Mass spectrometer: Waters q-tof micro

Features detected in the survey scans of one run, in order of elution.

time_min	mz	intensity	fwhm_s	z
6.77	790.558	1.9e3	12	1
6.77	887.733	2.8e3	1	-
6.77	723.733	1.8e3	2	-
6.78	912.741	3.8e3	4	1
6.79	760.584	1.5e3	10	-
6.79	924.743	3.1e3	3	1
6.80	1000.776	3.2e3	2	1
6.80	721.503	2.7e3	4	-
6.80	788.672	2.3e3	6	-
6.80	721.513	3.3e3	2	-
6.80	840.726	2.9e3	3	-
6.80	855.668	1.5e3	2	-
6.80	863.723	1.5e3	2	1
6.80	871.637	1.5e3	2	-
6.80	863.712	1.9e3	3	1
6.80	840.714	1.6e3	2	-
6.81	1054.819	3.2e3	3	-
6.81	762.656	2.1e3	4	-
6.81	859.626	2.1e3	2	-
6.81	809.609	1.7e3	3	-
6.81	793.629	1.5e3	3	1
6.81	862.713	3.4e3	3	-
6.81	812.676	1.9e3	3	1
6.82	688.596	2.7e3	1	-
6.82	833.609	2.0e3	2	1
6.82	762.669	1.4e3	2	-
6.83	860.712	6.9e3	2	1
6.83	886.727	6.6e3	3	1
6.83	790.559	2.3e3	1	-
6.83	1078.813	1.5e3	3	-
6.83	1079.832	1.4e3	1	-
6.84	723.563	1.7e3	4	-
6.84	884.751	1.6e3	3	-
6.84	789.682	1.4e3	2	-
6.85	858.733	3.2e3	2	1
6.85	846.749	1.7e3	2	-
6.85	859.724	1.6e3	2	-
6.85	706.596	4.2e3	3	1
6.85	974.762	3.2e3	2	-
6.85	845.747	2.1e3	2	1
6.85	1078.825	1.5e3	2	-
6.85	754.693	6.0e3	3	-
6.85	678.678	4.3e3	3	1
6.86	698.899	1.2e4	1	-
6.86	698.871	2.9e3	2	-
6.86	699.055	3.5e3	1	-
6.86	990.787	1.6e3	5	1
6.86	771.574	6.6e3	3	1
6.86	950.750	2.5e3	2	-
6.86	1016.797	1.6e3	3	1
6.87	755.696	3.5e3	3	-
6.87	950.756	2.1e3	3	-
6.88	790.556	1.9e3	3	1
6.88	750.660	1.7e3	2	-
6.88	789.671	2.6e3	4	1
6.88	724.643	1.4e3	3	-
6.89	741.653	2.1e3	1	-
6.89	788.673	4.9e3	4	1
6.89	793.634	1.6e3	2	1
6.90	920.314	8.8e3	2	1
6.90	710.715	4.7e3	2	1
6.90	832.716	4.5e3	3	1
6.90	696.700	1.6e3	1	-
6.90	690.616	5.1e3	2	1
6.92	887.691	8.6e3	3	1
6.92	1002.789	3.0e3	4	-
6.92	910.758	1.9e3	2	-
6.92	197.081	1.8e3	3	-
6.92	905.668	4.3e3	3	1
6.92	885.675	3.4e3	2	1
6.92	976.774	8.7e3	3	1
6.92	901.649	3.4e3	3	1
6.92	790.565	1.8e3	3	-
6.93	953.793	1.6e3	2	-
6.93	1003.795	2.1e3	4	-
6.94	790.554	1.7e3	2	-
6.94	705.580	1.4e3	2	-
6.94	721.568	3.3e3	2	-
6.94	1028.807	2.8e3	2	1
6.94	819.641	1.6e3	1	-
6.94	1004.815	1.5e3	1	-
6.95	929.792	1.8e3	1	1
6.95	665.665	1.6e3	2	1
6.95	646.651	4.9e3	2	-
6.95	948.742	3.6e3	3	1
6.95	1055.823	2.6e3	4	1
6.95	708.508	2.2e3	6	1
6.95	815.694	2.0e3	3	-
6.95	790.583	1.5e3	2	-
6.96	686.644	5.7e3	2	1
6.96	702.615	3.5e3	2	-
6.96	664.661	3.3e3	2	-
6.96	835.622	3.2e3	3	1
6.96	954.782	2.2e3	6	-
6.96	717.579	2.1e3	3	-
6.96	722.717	2.0e3	2	-
6.96	186.224	1.4e3	2	-
6.96	1054.821	4.2e3	3	-
6.96	819.653	2.7e3	3	-
6.97	814.691	3.3e3	2	-
6.97	696.650	2.5e3	2	1
6.97	647.649	1.9e3	2	-
6.97	952.775	1.1e4	5	1
6.97	701.606	2.6e3	3	1
6.97	722.661	1.5e3	3	1
6.97	871.734	2.2e3	3	1
6.97	704.584	1.9e3	2	-
6.97	718.583	1.4e3	2	-
6.98	793.634	2.8e3	3	-
6.98	887.710	1.7e3	3	1
6.98	810.597	1.4e3	2	1
6.99	950.759	5.4e3	3	1
6.99	809.605	2.9e3	3	-
6.99	1000.776	1.4e3	2	1
6.99	1080.836	2.4e3	3	1
7.00	810.611	1.8e3	4	-
7.00	722.517	1.6e3	2	-
7.00	913.704	1.5e3	1	-
7.00	922.727	6.4e3	3	1
7.01	896.710	7.6e3	3	1
7.01	912.674	1.7e3	2	-
7.01	964.694	1.7e3	3	1
7.01	1052.801	2.2e3	3	1
7.01	722.508	1.6e3	9	-
7.02	1026.785	2.6e3	3	1
7.02	1007.828	1.5e3	3	-
7.02	712.639	1.8e3	1	-
7.03	721.507	3.2e3	20	-
7.04	770.633	4.0e3	3	1
7.04	708.506	2.0e3	2	-
7.05	786.611	6.7e3	5	-
7.05	806.705	2.1e3	3	-
7.05	722.524	1.6e3	1	-
7.05	792.705	3.7e3	4	-
7.05	848.693	2.7e3	2	1
7.05	636.668	2.5e3	3	1
7.05	811.627	1.6e3	1	-
7.05	850.705	1.6e3	2	-
7.06	906.849	3.5e3	3	1
7.06	805.702	3.4e3	5	-
7.06	787.610	3.0e3	5	-
7.06	745.615	1.6e3	1	-
7.06	1058.855	1.4e3	1	-
7.06	578.588	3.2e3	3	1
7.06	636.662	2.3e3	2	-
7.06	785.607	1.1e4	5	-
7.06	769.632	8.6e3	5	-
7.06	600.572	2.1e3	3	-
7.07	1057.840	4.9e3	4	-
7.07	712.646	9.1e3	4	1
7.07	779.690	5.4e3	3	1
7.07	733.576	5.4e3	4	1
7.07	717.602	4.1e3	4	1
7.07	790.693	3.7e3	10	1
7.07	795.649	2.4e3	8	1
7.09	1056.839	8.7e3	3	-
7.09	1058.841	2.3e3	2	-
7.10	967.816	3.9e3	3	-
7.10	811.621	3.4e3	6	1
7.10	967.831	2.7e3	3	-
7.10	158.964	1.5e3	7	-
7.11	790.564	1.9e3	2	-
7.11	879.766	1.6e3	1	-
7.11	832.702	1.5e3	2	-
7.11	858.696	5.8e3	3	1
7.11	833.682	5.5e3	2	1
7.11	878.738	4.0e3	2	1
7.11	891.739	2.3e3	1	-
7.12	892.740	2.5e3	2	1
7.12	877.720	1.8e3	3	-
7.12	968.794	1.5e3	4	-
7.12	940.774	5.7e3	3	1
7.12	914.757	5.4e3	3	1
7.12	874.656	1.6e3	2	-
7.12	1114.852	1.4e3	2	-
7.13	966.789	2.1e3	5	-
7.13	1028.806	5.8e3	2	1
7.14	660.666	1.1e4	2	1
7.14	942.772	1.7e3	4	-
7.14	1080.830	1.7e3	2	-
7.14	766.685	1.5e3	2	-
7.14	700.658	1.0e4	3	1
7.14	678.678	7.6e3	2	1
7.14	716.633	4.7e3	3	1
7.14	708.509	2.4e3	10	-
7.14	908.741	1.8e3	5	-
7.14	887.689	1.8e3	6	-
7.14	736.728	2.8e3	3	1
7.14	791.687	1.7e3	3	1
7.14	993.811	1.7e3	2	-
7.14	871.733	1.5e3	3	-
7.14	967.794	1.4e3	3	-
7.14	837.636	1.4e3	6	-
7.15	1056.823	2.0e3	2	1
7.15	872.664	1.8e3	1	-
7.15	923.730	1.5e3	1	-
7.15	186.222	1.5e3	17	-
7.15	992.804	2.4e3	3	-
7.15	1082.852	2.1e3	5	1
7.15	1018.818	1.8e3	3	1
